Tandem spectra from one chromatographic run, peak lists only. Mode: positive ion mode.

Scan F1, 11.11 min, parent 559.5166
559.5177,100%
226.9547,6%
218.9243,4%
242.9243,4%
166.0960,4%
244.7860,4%
252.9143,4%
491.2906,4%
508.9960,4%
555.8973,4%
420.8096,3%
425.8905,3%
200.9596,3%
556.5356,3%
279.1355,3%
482.5335,3%
557.3106,3%
242.2795,3%
352.9246,3%
526.8048,3%
158.9671,3%
226.2495,3%
555.5970,3%
307.2286,3%
357.1773,3%
179.1660,2%
336.9278,2%
338.3357,2%

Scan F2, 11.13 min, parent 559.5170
559.5206,100%
226.9492,6%
557.0914,3%
557.3592,2%
352.8874,2%
557.4603,2%
526.3314,2%
158.9669,2%
490.8818,2%
308.2979,2%
555.3640,2%
557.4156,2%
268.3133,2%
355.9419,2%
419.8438,1%
452.5179,1%
522.5665,1%
551.9220,1%
282.8763,1%
306.2813,1%
488.8599,1%
519.5135,1%
530.3755,1%

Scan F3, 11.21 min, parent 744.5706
709.3817,100%
676.5823,76%
677.5851,44%
226.9469,12%
430.9121,10%
693.3559,10%
677.6884,8%
362.9335,8%
678.5812,7%
698.5552,7%
302.2111,7%
679.5860,7%
263.1146,6%
320.8625,6%
699.5599,6%
200.9479,6%
207.1082,5%
320.2603,5%
387.2101,5%
710.3856,5%
707.2463,5%
265.9665,5%
283.9806,5%
447.9293,5%
709.0958,5%
713.7344,5%
742.7197,5%
229.0416,5%

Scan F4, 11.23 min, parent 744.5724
709.3803,100%
676.5866,55%
677.5879,38%
693.3465,10%
362.9213,8%
158.9667,8%
742.6616,7%
678.5936,7%
710.3755,6%
249.1365,6%
251.0849,6%
698.5633,6%
741.7439,6%
679.1257,5%
335.1824,5%
162.9458,5%
226.9475,5%
294.9519,5%
336.9167,5%
709.2964,5%
430.9066,5%
466.5442,5%
200.9497,5%
677.3115,5%
677.6690,5%
680.4541,5%
51.9282,4%
383.8990,4%

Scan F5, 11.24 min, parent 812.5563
676.5807,100%
677.5896,27%
146.1161,18%
226.9500,13%
678.6105,13%
227.9590,13%
810.4388,11%
430.9142,11%
482.3060,9%
787.8646,9%
608.8756,9%
200.9596,8%
269.9907,8%
294.9382,8%
341.2082,8%
443.8914,8%
507.1431,8%
263.1216,8%
558.9326,8%
808.4777,8%
201.9596,7%
243.9397,7%
470.8617,7%
679.5977,7%
709.4089,7%
314.1570,7%
685.6453,7%
678.7990,7%

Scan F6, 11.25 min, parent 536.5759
536.5750,100%
282.2767,12%
284.2932,11%
534.5575,9%
255.2908,7%
285.2911,5%
534.3560,5%
336.9464,4%
340.3563,4%
362.9337,4%
402.8618,4%
256.2631,4%
504.3151,4%
408.4497,4%
533.3304,4%
299.3054,4%
368.3793,4%
158.9641,4%
533.5732,4%
533.3856,4%
534.4894,4%
169.1936,4%
479.5308,4%
353.8004,4%
500.9150,4%
532.7698,4%
467.2932,3%
404.2411,3%

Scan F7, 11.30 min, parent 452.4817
452.4830,100%
158.9689,14%
228.2306,13%
229.2388,8%
230.2364,7%
211.8500,6%
246.1298,6%
395.1565,6%
413.2781,6%
190.9776,6%
449.2636,6%
257.2659,5%
409.6768,5%
450.1612,5%
180.9820,5%
188.9795,5%
294.9314,5%
387.1737,5%
256.2612,4%

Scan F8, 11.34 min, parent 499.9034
227.0070,100%
159.0024,15%
363.0135,15%
295.0089,13%
229.0079,11%
431.0157,9%
496.6903,8%
228.0148,8%
497.7180,6%
160.0104,5%
468.4216,4%
157.0206,3%
245.0195,3%
258.2964,3%
365.0222,3%

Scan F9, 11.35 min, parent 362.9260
227.0601,100%
159.0415,69%
91.0219,7%
319.1797,6%
263.2449,6%
361.3669,6%
244.9816,6%
361.2832,6%
143.8152,5%
249.2941,5%
268.2980,5%
145.0545,5%

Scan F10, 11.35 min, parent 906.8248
227.0618,100%
771.2191,46%
703.2020,26%
363.1003,25%
499.1455,24%
635.1868,23%
567.1612,22%
452.6990,20%
159.0402,20%
295.0820,17%
839.2358,14%
431.1240,14%
772.2264,11%
636.1718,9%
133.0545,9%
852.6781,8%
770.8079,8%
228.0590,8%
675.9439,7%
144.0732,7%
600.8151,7%
601.1469,7%
602.7636,7%
453.7028,7%
500.1419,7%
672.7491,7%
494.8032,6%
501.1487,6%

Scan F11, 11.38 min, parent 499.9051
227.0068,100%
159.0022,29%
363.0145,14%
228.0104,12%
496.6955,11%
431.0125,9%
295.0103,9%
497.6973,7%
364.0165,6%
345.1523,5%
497.4446,4%
388.9582,4%
215.1505,4%
160.0067,3%
229.0075,3%
320.9806,3%
91.0023,3%
455.4982,3%
84.0383,3%
225.9304,3%
495.6907,3%

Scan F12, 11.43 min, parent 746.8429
709.5489,100%
710.5491,44%
227.0048,35%
711.5425,14%
677.7480,11%
743.6895,10%
431.0252,9%
676.7413,9%
90.9211,8%
363.0212,8%
744.9277,8%
289.2518,8%
277.2460,7%
492.5061,7%
744.6723,7%
459.1559,7%
407.0426,6%
653.4675,6%
235.1860,6%
745.0131,6%
249.2301,6%
259.7144,6%
745.0961,6%
487.3029,6%
432.0165,6%
447.9984,6%
295.0074,6%
242.9880,5%

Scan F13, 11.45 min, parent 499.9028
227.0067,100%
159.0025,28%
363.0149,24%
496.6929,9%
295.0180,8%
431.0186,5%
497.6818,4%
497.5797,4%
364.4175,3%
306.1107,3%
161.0520,3%
294.3160,3%
159.0777,3%
437.1427,3%

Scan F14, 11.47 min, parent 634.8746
363.0147,100%
227.0066,94%
431.0185,70%
159.0037,46%
499.0275,17%
228.0169,12%
231.1564,10%
91.0014,9%
432.0234,9%
569.5281,8%
414.1886,7%
189.0293,6%
229.0105,6%
430.2332,6%
289.9718,6%
295.9578,6%
341.2876,6%
509.5558,6%
137.8713,6%
215.1651,6%
226.8798,6%
273.2519,6%
283.3295,6%
336.3413,6%
359.3074,6%
481.5495,5%
503.0478,5%
536.7103,5%

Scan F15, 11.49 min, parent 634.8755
362.9265,100%
226.9526,75%
430.9130,68%
158.9658,25%
498.9087,23%
363.9263,12%
566.8957,11%
431.9160,7%
294.9416,6%
634.8785,6%
509.4023,5%
231.0989,5%
500.9094,4%
569.3770,4%
100.0767,3%
227.9583,3%
481.3953,3%

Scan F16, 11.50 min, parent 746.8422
709.3788,100%
746.8505,36%
710.3839,27%
676.5837,24%
744.8115,20%
226.9560,18%
158.9656,15%
711.3818,15%
693.3523,11%
744.7344,11%
523.9769,11%
176.0417,9%
541.9278,8%
677.5659,8%
302.8872,8%
744.6545,8%
446.9204,8%
236.1511,7%
430.9067,7%
642.9165,7%
270.3215,7%
294.9452,7%
500.7547,7%
716.8348,7%
695.3635,7%
175.9572,7%
242.9218,7%
335.9607,7%

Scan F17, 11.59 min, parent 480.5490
480.5510,100%
441.3034,5%
226.9484,4%
284.3341,3%
158.9702,2%
478.5555,2%
135.0576,2%
195.1371,2%
256.2556,2%
381.3110,2%
242.2937,2%
352.8917,2%
478.7297,2%
478.2856,2%
268.3098,2%
430.9348,2%
478.4966,2%
279.9880,1%
413.2629,1%
443.1212,1%
477.4241,1%
142.0785,1%
202.0082,1%
289.9121,1%
319.9769,1%
459.1762,1%
461.2940,1%
329.1414,1%

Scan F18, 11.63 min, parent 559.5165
559.5182,100%
226.9525,17%
516.5173,7%
216.9198,6%
488.8734,6%
362.9244,6%
352.8926,6%
557.4606,5%
286.9840,5%
357.8996,5%
436.9909,5%
430.9150,5%
135.0503,4%
286.8963,4%
447.3110,4%
208.9486,4%
557.1646,4%
233.1142,4%
291.9073,4%
354.9088,4%
218.9183,4%
379.9509,4%
422.8818,4%
557.3906,4%
229.2649,4%
425.8790,4%
488.4797,4%
281.1640,4%

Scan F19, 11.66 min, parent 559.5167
559.5173,100%
362.9238,9%
226.9563,7%
135.0579,5%
352.8919,5%
557.4443,4%
491.2852,4%
557.4072,4%
203.9099,4%
356.9123,4%
421.8994,4%
526.8267,4%
556.3468,4%
357.9057,3%
353.9154,3%
423.0696,3%
284.9172,3%
357.0638,3%
425.8831,3%
526.3271,3%
555.8493,3%
158.9661,3%
483.1536,3%
495.8262,3%
278.1449,3%
557.5211,3%
415.7371,3%
216.9214,3%

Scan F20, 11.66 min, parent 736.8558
226.9515,100%
430.9149,49%
362.9288,40%
566.8876,34%
498.8922,17%
363.9262,16%
668.5387,15%
294.9419,15%
495.5721,14%
462.0234,13%
521.8818,13%
494.5527,11%
733.8307,11%
233.1308,10%
510.5589,10%
158.9596,9%
253.1576,9%
319.1501,9%
602.7025,9%
388.2313,9%
695.3771,9%
709.8426,9%
734.7283,9%
494.5905,8%
232.1426,8%
431.9211,8%
531.5287,8%
733.5161,8%

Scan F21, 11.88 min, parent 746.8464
709.3806,100%
226.9529,42%
710.3869,40%
746.8494,28%
711.3735,13%
362.9203,13%
744.7316,12%
480.3137,12%
494.5656,11%
323.1552,11%
377.2393,11%
488.9450,10%
158.9595,10%
243.9359,9%
535.3204,9%
395.2109,9%
540.8975,9%
311.9201,9%
493.3779,9%
295.0844,8%
343.0332,8%
688.7792,8%
469.2725,8%
472.8968,8%
743.5439,7%
200.9520,7%
453.8711,7%
635.8883,7%

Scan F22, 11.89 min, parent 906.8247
226.9502,100%
770.8500,28%
634.8751,25%
430.9096,24%
702.8618,22%
566.8831,20%
362.9274,19%
158.9639,13%
838.8282,12%
498.8939,12%
294.9382,11%
431.9030,10%
567.8881,9%
703.8617,9%
296.9809,8%
492.2501,8%
383.2227,7%
772.8547,7%
903.5674,7%
460.2439,7%
771.8445,6%
840.6796,6%
283.2625,6%
597.2015,6%
904.5632,6%
329.2365,6%
494.5588,5%
227.1113,5%

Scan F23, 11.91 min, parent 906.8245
226.9507,100%
362.9260,45%
430.9082,41%
770.8454,35%
634.8727,34%
702.8648,31%
520.2410,25%
903.5566,23%
904.5688,23%
566.8881,23%
498.9006,21%
838.8433,19%
294.9360,16%
460.2219,15%
227.9500,14%
885.5413,11%
606.2776,11%
158.9612,10%
493.2553,10%
548.2802,10%
771.8591,9%
104.0549,9%
296.9975,9%
431.8981,9%
492.2469,8%
594.2834,8%
635.2725,8%
609.2890,8%

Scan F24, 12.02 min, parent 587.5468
227.0070,100%
544.6773,88%
363.0178,77%
554.4000,73%
587.5491,71%
585.5358,70%
584.7038,66%
585.6637,66%
539.4343,64%
159.0063,60%
521.1185,58%
453.9868,57%
451.0482,56%
295.0031,53%
565.1564,53%
585.7114,53%
160.0081,51%
269.0172,51%
585.5015,50%
229.0074,49%
421.0139,49%
376.0455,48%
550.9465,48%
249.9675,47%
357.2377,47%
357.3807,47%
556.4735,45%
144.9649,44%

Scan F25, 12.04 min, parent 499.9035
227.0070,100%
497.6936,21%
363.0155,20%
496.6950,17%
159.0044,12%
228.0091,8%
431.0173,6%
295.0135,5%
497.9341,4%
229.0160,4%
496.9377,4%
434.9951,4%
162.9883,4%
463.8979,4%
497.4379,4%
297.0175,3%
91.0004,3%
209.9939,3%
467.4115,3%
273.2096,3%
296.0234,3%
401.4192,3%
458.1282,3%

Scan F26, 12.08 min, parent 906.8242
226.9515,100%
520.2479,65%
903.5575,50%
904.5641,44%
362.9244,42%
430.9130,31%
770.8431,27%
294.9392,24%
634.8670,24%
702.8596,22%
498.8999,20%
606.2811,20%
158.9640,19%
460.2242,18%
607.2719,17%
635.2920,16%
493.2556,16%
492.2466,15%
505.2171,15%
520.2966,15%
548.2651,15%
519.2376,13%
521.2433,13%
566.8901,13%
887.5551,12%
533.2450,11%
549.2757,11%
703.3374,10%

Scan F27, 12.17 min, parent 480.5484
480.5515,100%
441.2979,23%
442.3006,9%
226.9496,9%
439.3081,5%
254.2902,4%
445.2901,4%
444.3157,4%
478.5343,4%
250.1999,4%
478.4987,3%
221.8467,3%
431.9059,3%
384.8438,3%
158.9616,3%
242.2891,3%
431.2402,3%
159.9669,3%
256.2584,3%
284.2969,3%
275.1400,3%
389.0486,3%
413.1614,3%
223.0638,3%
257.2727,3%
270.3183,3%
465.5267,3%
477.4977,3%

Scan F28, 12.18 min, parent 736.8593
226.9527,100%
430.9198,54%
158.9661,23%
362.9257,23%
498.9042,13%
294.9395,12%
495.5714,12%
431.9165,9%
566.8865,9%
269.1317,8%
702.9364,8%
502.8949,8%
604.5674,8%
373.3082,7%
583.2173,7%
499.9267,7%
709.8130,7%
669.2100,7%
288.9502,6%
225.9176,6%
535.9491,6%
634.8772,6%
466.2312,6%
494.5664,6%
644.1233,6%
728.8156,6%
733.6271,6%
209.9629,6%

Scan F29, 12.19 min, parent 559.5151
559.5206,100%
226.9533,18%
430.9128,9%
425.8827,8%
357.8949,8%
538.6640,6%
420.8364,6%
216.9234,6%
299.9169,5%
524.3665,5%
290.9645,5%
352.8926,5%
505.8604,5%
289.9079,5%
430.8577,5%
557.8964,5%
355.8714,5%
516.5106,4%
203.9095,4%
218.9232,4%
219.9279,4%
227.9620,4%
422.9049,4%
555.6750,4%
344.8262,4%
525.8259,4%
526.3098,4%
407.8725,4%

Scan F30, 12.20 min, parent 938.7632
226.9537,100%
430.9168,33%
566.8910,29%
498.8974,20%
499.9021,17%
158.9669,17%
294.9379,16%
362.9337,15%
277.1819,13%
838.8438,13%
360.9506,12%
770.8835,12%
904.3386,12%
523.5843,11%
488.8787,11%
728.8586,11%
623.4828,10%
227.9559,10%
272.2108,10%
704.8350,10%
494.5870,10%
520.5860,10%
875.4373,10%
364.2592,9%
431.9035,9%
799.6725,9%
841.6384,9%
447.9033,9%

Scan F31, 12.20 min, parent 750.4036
709.3798,100%
711.3860,58%
710.3875,22%
242.9287,16%
747.8639,16%
712.3813,16%
746.8506,15%
694.3567,15%
713.4019,12%
515.0516,11%
362.9285,10%
227.9613,10%
226.9531,10%
170.1484,10%
441.2435,9%
474.9544,9%
159.9701,9%
611.4306,9%
712.4590,9%
709.4487,9%
379.9144,8%
189.0199,8%
747.5321,8%
299.8170,8%
301.0796,8%
500.8949,8%
258.0213,8%
634.8652,8%

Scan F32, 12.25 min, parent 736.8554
226.9503,100%
430.9179,49%
158.9640,35%
362.9232,26%
294.9369,15%
363.9380,13%
269.0987,12%
702.8669,12%
498.9652,11%
227.9470,11%
203.9102,11%
226.9805,10%
194.9949,10%
733.4697,9%
207.9573,9%
255.0489,9%
365.2379,9%
498.9003,9%
568.9100,9%
302.2498,9%
733.8686,9%
650.8936,8%
671.4712,8%
734.7661,8%
373.2287,8%
576.4446,8%
598.1192,8%
242.9212,7%

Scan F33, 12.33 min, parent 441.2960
441.2924,100%
371.2077,9%
286.3063,9%
400.9943,7%
438.3447,7%
283.2949,6%
372.1631,6%
389.1820,6%
216.9215,6%
379.3544,6%
226.9455,6%
197.0022,6%
282.0133,6%

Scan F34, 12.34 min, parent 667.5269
226.9494,100%
158.9635,28%
193.0814,25%
362.9267,19%
430.9127,19%
634.8825,18%
192.1130,16%
566.8786,12%
498.8950,12%
311.2882,11%
162.0133,9%
664.6938,9%
510.5594,9%
294.9331,8%
259.9136,8%
352.8429,8%
381.2437,8%
593.0576,8%
648.6860,8%
385.2656,8%
213.1218,7%
313.2765,7%
228.9558,7%
234.1253,7%
313.1793,7%
511.5667,7%
665.3472,7%
155.0646,7%

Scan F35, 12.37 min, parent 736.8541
226.9505,100%
430.9127,40%
362.9257,28%
158.9648,26%
634.8676,19%
733.5922,13%
219.1742,12%
702.8672,12%
494.5643,11%
347.1077,11%
734.8541,10%
360.9025,10%
566.8839,10%
596.9115,10%
598.8337,10%
159.9689,10%
432.9163,10%
495.5870,10%
193.0788,10%
228.9543,10%
629.8405,10%
218.9209,9%
498.8937,9%
228.1118,8%
233.1503,8%
289.9108,8%
431.9126,8%
542.8809,8%

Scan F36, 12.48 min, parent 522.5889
522.5928,100%
226.9512,14%
158.9646,13%
430.9073,12%
520.5742,11%
317.9095,9%
254.2821,9%
249.9159,8%
519.3549,8%
205.9206,7%
430.9480,7%
326.3357,7%
490.4676,7%
362.9254,7%
282.2821,6%
241.2755,6%
320.9863,6%
271.3187,6%
388.9439,6%
227.0092,6%
270.3096,6%
385.1888,6%
498.8817,6%
519.6861,5%
304.9461,5%
464.5149,5%
184.8815,5%
270.2731,5%

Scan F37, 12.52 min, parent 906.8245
226.9507,100%
430.9137,31%
362.9232,24%
702.8593,22%
634.8772,20%
770.8497,19%
838.8344,16%
566.8899,16%
498.8961,12%
158.9639,11%
494.5557,10%
227.9508,8%
492.2485,8%
635.8685,8%
499.8935,7%
904.5616,7%
771.8458,6%
568.8859,5%
364.9227,5%
567.9213,5%
226.9139,5%
736.8782,5%
906.8252,5%
839.8367,5%
660.8514,4%
900.8571,4%
520.2518,4%
543.8641,4%

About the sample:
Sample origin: Cyanobacteria
Instrument: maXis
Preparation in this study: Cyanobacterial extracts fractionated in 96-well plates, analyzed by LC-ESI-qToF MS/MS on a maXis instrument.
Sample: method: LC-ESI-qToF MS/MS, maXis
Data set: Cyanobacteria
